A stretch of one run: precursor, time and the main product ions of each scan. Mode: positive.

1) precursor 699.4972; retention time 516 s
mz = [196.111, 317.181, 347.236, 347.737, 363.252, 372.244, 372.748, 523.367, 548.374, 548.875]
I = [206, 129, 208, 126, 142, 999, 401, 249, 273, 180]

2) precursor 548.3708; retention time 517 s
mz = [131.001, 196.111, 317.179, 335.188, 372.243, 372.744, 373.247, 545.343, 546.348, 548.370]
I = [80, 174, 104, 115, 999, 535, 136, 139, 90, 224]

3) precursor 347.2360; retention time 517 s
mz = [131.002, 149.013, 167.022, 196.116, 285.171, 303.184, 309.148, 317.179, 335.191, 347.238]
I = [76, 67, 62, 147, 50, 92, 46, 123, 53, 999]

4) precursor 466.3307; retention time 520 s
mz = [142.027, 155.010, 294.317, 295.321, 312.329, 313.333, 423.286, 425.302, 448.320, 466.331]
I = [22, 29, 345, 67, 76, 20, 27, 32, 40, 999]

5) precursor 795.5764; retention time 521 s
mz = [375.251, 376.257, 377.258, 443.315, 444.318, 455.335, 461.324]
I = [999, 199, 43, 335, 72, 47, 47]

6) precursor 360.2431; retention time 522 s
mz = [131.002, 149.015, 171.082, 196.109, 201.153, 277.220, 311.189, 317.181, 358.235, 360.243]
I = [162, 91, 60, 207, 71, 60, 102, 90, 162, 999]

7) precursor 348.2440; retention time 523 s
mz = [112.028, 121.034, 131.003, 149.012, 223.049, 230.136, 293.180, 311.191, 329.202, 348.243]
I = [286, 73, 92, 104, 112, 110, 89, 340, 135, 999]

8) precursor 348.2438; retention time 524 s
mz = [112.028, 131.003, 223.049, 230.137, 237.225, 293.182, 311.190, 311.256, 329.200, 348.243]
I = [210, 103, 134, 114, 79, 86, 172, 69, 148, 999]

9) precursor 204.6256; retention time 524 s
mz = [81.068, 97.100, 111.117, 131.002, 135.119, 149.012, 150.018, 167.020, 193.117, 202.125]
I = [173, 207, 112, 712, 135, 999, 124, 303, 877, 283]

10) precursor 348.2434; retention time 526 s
mz = [112.028, 131.002, 223.051, 230.135, 237.223, 293.179, 311.191, 312.191, 329.201, 348.244]
I = [270, 65, 83, 198, 92, 121, 293, 58, 181, 999]

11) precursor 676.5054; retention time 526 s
mz = [112.027, 230.136, 311.191, 348.244, 348.745, 351.252, 352.255, 512.374, 512.875, 513.376]
I = [37, 89, 40, 308, 135, 999, 181, 195, 130, 42]

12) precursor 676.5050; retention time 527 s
mz = [230.137, 311.190, 348.243, 348.746, 349.247, 351.252, 352.255, 512.375, 512.877, 513.379]
I = [76, 33, 266, 114, 28, 999, 150, 234, 150, 47]

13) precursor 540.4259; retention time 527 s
mz = [95.083, 123.116, 283.263, 284.270, 340.322, 341.326, 377.779, 537.253, 537.350, 540.428]
I = [36, 216, 341, 74, 727, 126, 34, 37, 33, 999]

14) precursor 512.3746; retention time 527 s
mz = [104.106, 112.029, 223.049, 230.137, 311.191, 329.202, 348.243, 348.746, 510.391, 512.378]
I = [112, 97, 87, 199, 186, 95, 999, 426, 168, 127]

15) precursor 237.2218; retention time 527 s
mz = [83.081, 90.947, 101.099, 121.097, 127.031, 135.117, 193.142, 196.122, 219.208, 237.224]
I = [75, 81, 78, 110, 95, 170, 133, 75, 133, 999]

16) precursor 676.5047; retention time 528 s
mz = [220.038, 230.135, 311.192, 348.244, 348.745, 349.241, 351.252, 352.256, 512.374, 512.874]
I = [41, 73, 36, 290, 155, 40, 999, 178, 208, 104]

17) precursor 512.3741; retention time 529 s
mz = [104.105, 112.026, 230.138, 311.189, 341.309, 348.244, 348.745, 349.246, 510.390, 512.375]
I = [84, 71, 245, 160, 74, 999, 462, 119, 214, 104]

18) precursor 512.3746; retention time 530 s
mz = [223.049, 230.136, 293.181, 311.191, 329.200, 348.245, 348.746, 349.245, 510.394, 512.376]
I = [50, 135, 58, 195, 73, 999, 485, 106, 85, 144]

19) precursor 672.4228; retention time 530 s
mz = [220.039, 230.136, 286.068, 304.079, 311.190, 348.245, 348.745, 512.375, 512.877, 672.426]
I = [283, 123, 137, 203, 192, 999, 340, 600, 247, 220]

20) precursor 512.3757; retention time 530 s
mz = [223.052, 230.138, 293.182, 311.190, 329.201, 348.244, 348.746, 349.246, 510.389, 512.375]
I = [44, 112, 49, 190, 97, 999, 370, 73, 64, 165]

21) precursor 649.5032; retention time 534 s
mz = [319.695, 321.241, 322.244, 322.272, 323.261, 351.251, 352.256, 646.349, 646.440, 647.447]
I = [25, 999, 209, 140, 34, 174, 31, 33, 30, 102]

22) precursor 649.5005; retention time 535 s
mz = [321.240, 322.245, 322.272, 323.260, 351.252, 352.251, 646.420, 646.442, 647.389, 647.441]
I = [999, 256, 317, 72, 310, 72, 51, 51, 28, 98]

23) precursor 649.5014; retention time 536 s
mz = [321.241, 322.245, 322.274, 323.268, 351.251, 352.259, 483.318, 512.364, 646.438, 647.447]
I = [999, 259, 739, 134, 482, 124, 39, 47, 70, 195]

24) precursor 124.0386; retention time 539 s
mz = [106.072, 120.031, 124.037]
I = [46, 93, 999]

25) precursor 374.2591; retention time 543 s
mz = [81.068, 131.002, 149.011, 245.228, 263.239, 264.242, 319.198, 337.207, 337.275, 374.260]
I = [95, 107, 121, 119, 395, 73, 103, 283, 109, 999]

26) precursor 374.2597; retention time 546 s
mz = [112.028, 131.001, 149.012, 245.227, 263.238, 264.241, 319.197, 337.206, 337.275, 374.259]
I = [106, 122, 143, 166, 383, 95, 103, 301, 185, 999]

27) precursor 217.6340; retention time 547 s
mz = [81.067, 121.097, 123.118, 131.002, 149.013, 167.023, 197.121, 198.126, 206.126, 207.134]
I = [62, 47, 94, 500, 399, 129, 751, 62, 999, 61]

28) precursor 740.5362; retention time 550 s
mz = [209.121, 335.167, 374.260, 383.247, 384.245, 386.259, 386.762, 387.264, 563.396, 563.900]
I = [206, 212, 363, 386, 202, 999, 476, 196, 666, 402]

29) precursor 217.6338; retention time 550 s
mz = [79.051, 81.068, 95.084, 121.099, 123.116, 131.001, 149.011, 167.023, 197.120, 206.125]
I = [43, 73, 87, 44, 53, 270, 270, 149, 999, 451]

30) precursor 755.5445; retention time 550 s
mz = [377.267, 386.260, 386.760, 398.257, 398.762, 401.267, 402.270, 575.399, 575.902, 734.506]
I = [336, 101, 61, 322, 147, 999, 242, 142, 107, 67]

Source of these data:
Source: Mus musculus
Mass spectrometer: maXis
Preparation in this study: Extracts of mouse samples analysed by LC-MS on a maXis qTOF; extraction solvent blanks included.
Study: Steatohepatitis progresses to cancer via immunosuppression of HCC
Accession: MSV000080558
